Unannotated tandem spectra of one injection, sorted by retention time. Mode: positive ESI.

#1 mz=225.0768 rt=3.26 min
179.062	100
207.061	35
180.064	17
208.055	9
178.033	8
197.075	8
120.044	4
153.051	4
152.054	4
195.053	3
183.074	3
181.070	3
213.058	3
170.059	3
182.075	3
171.058	3

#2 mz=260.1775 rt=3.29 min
175.065	100
159.070	38
147.072	28
188.073	25
172.081	23
162.054	21
176.072	18
186.069	18
160.072	17
258.150	10
183.069	10
187.096	10
146.065	9
214.132	8
200.118	6
148.073	5
198.095	5
147.164	4
163.056	4
184.076	4
202.089	4
119.082	4
133.061	4
190.117	4
158.060	4
165.084	4
171.074	3
129.062	3
145.053	3
174.064	3
199.090	3
242.163	3
105.061	2
213.114	2
173.088	2

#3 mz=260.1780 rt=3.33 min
159.072	100
175.065	79
172.077	26
147.071	22
186.091	19
160.073	17
176.073	15
162.061	15
146.065	14
158.062	13
188.075	12
189.080	10
148.068	10
198.093	7
177.074	5
214.120	4
173.081	4
200.106	4
123.122	4
116.048	4
133.053	4
178.055	3
130.067	3
170.059	3
184.076	3
205.023	3
232.178	3
187.106	3
105.068	3
243.163	3
128.058	2
145.053	2
174.064	2
185.098	2
242.160	2
117.060	2

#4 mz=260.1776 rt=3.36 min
175.067	100
159.069	75
186.092	26
147.068	22
172.079	20
188.073	17
146.061	17
258.149	12
160.077	11
162.061	11
158.062	10
200.105	10
189.080	9
176.068	8
184.076	8
173.083	7
198.088	6
183.066	6
187.095	6
202.103	5
104.051	5
130.068	5
177.078	5
145.046	4
199.097	4
242.170	4
226.119	4
133.053	4
195.186	3
164.062	3
174.058	3
185.079	3
190.089	3
230.123	3
169.088	3
103.052	2

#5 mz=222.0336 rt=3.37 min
179.063	100
207.060	42
176.021	12
170.063	10
153.044	9
146.099	7
78.046	6
197.066	6
171.058	6
188.005	6
149.002	6
206.036	6
145.053	6
178.013	5
152.041	5
204.019	4
220.215	4

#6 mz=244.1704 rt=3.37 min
159.071	100
244.174	57
210.092	25
184.067	19
158.060	18
146.058	17
175.060	10
171.072	10
147.071	9
162.067	9
196.074	9
192.029	9
158.164	8
128.065	8
180.089	8
160.078	8
172.071	8
211.090	8
179.060	7
168.086	7
176.062	7
187.062	7
173.089	6
213.085	6

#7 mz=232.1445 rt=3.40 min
159.071	100
162.058	49
186.093	34
172.077	28
175.069	24
173.087	16
120.051	14
158.056	13
147.069	12
160.075	11
146.058	10
176.070	10
187.097	6
217.190	5
128.072	5
216.176	5
161.087	5
117.053	4
130.070	4
144.042	4

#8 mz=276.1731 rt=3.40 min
258.150	100
175.066	43
159.069	26
146.064	13
259.156	13
188.072	12
274.184	12
176.078	11
184.081	8
198.091	7
160.078	7
200.070	6
172.080	5
234.144	5
130.063	5
132.052	5
110.065	4
134.069	4
162.059	4
161.071	4
81.070	4
177.070	4
168.078	4
186.062	4
189.077	4
265.105	4
201.117	3
216.139	3
266.997	3
276.173	3
196.078	3
273.051	3
156.083	3
183.065	3
158.068	3
211.136	3

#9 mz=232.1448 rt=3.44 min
159.071	100
186.095	49
172.077	17
162.056	16
175.067	16
158.065	15
144.042	10
160.077	10
188.071	10
173.081	9
187.106	9
176.070	8
184.080	7
134.055	6
130.066	6
172.871	6
146.060	6
204.138	6
189.081	5
95.086	5
163.067	4
147.071	4
159.981	4

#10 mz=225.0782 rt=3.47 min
179.063	100
207.058	36
180.063	24
197.074	13
208.062	13
171.059	11
152.054	10
153.049	6
170.062	6
181.072	3
198.076	3
130.045	2
154.051	2
178.059	2

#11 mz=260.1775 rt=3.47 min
175.065	100
159.071	53
147.073	30
186.093	22
146.063	18
162.057	14
188.073	14
160.079	12
172.078	11
158.061	11
258.161	10
176.071	9
184.081	6
189.076	5
183.074	5
187.097	5
202.090	4
133.058	4
177.075	4
130.065	4
119.005	3
173.081	3
215.090	3
226.118	3
170.059	2
231.043	2
118.057	2
174.080	2
199.103	2
200.105	2
205.113	2
132.048	2
168.078	2
214.080	2
242.150	2
143.072	2

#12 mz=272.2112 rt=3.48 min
270.189	100
159.070	79
184.077	72
185.082	54
172.077	32
186.082	23
162.054	17
175.062	17
129.076	14
132.048	11
160.075	10
189.073	10
200.114	10
116.055	9
146.068	9
173.077	9
244.137	9
147.064	9
156.087	9
188.057	7
201.071	7
168.096	6

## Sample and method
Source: Pseudomonas aeruginosa
Acquired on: microTOF LC
This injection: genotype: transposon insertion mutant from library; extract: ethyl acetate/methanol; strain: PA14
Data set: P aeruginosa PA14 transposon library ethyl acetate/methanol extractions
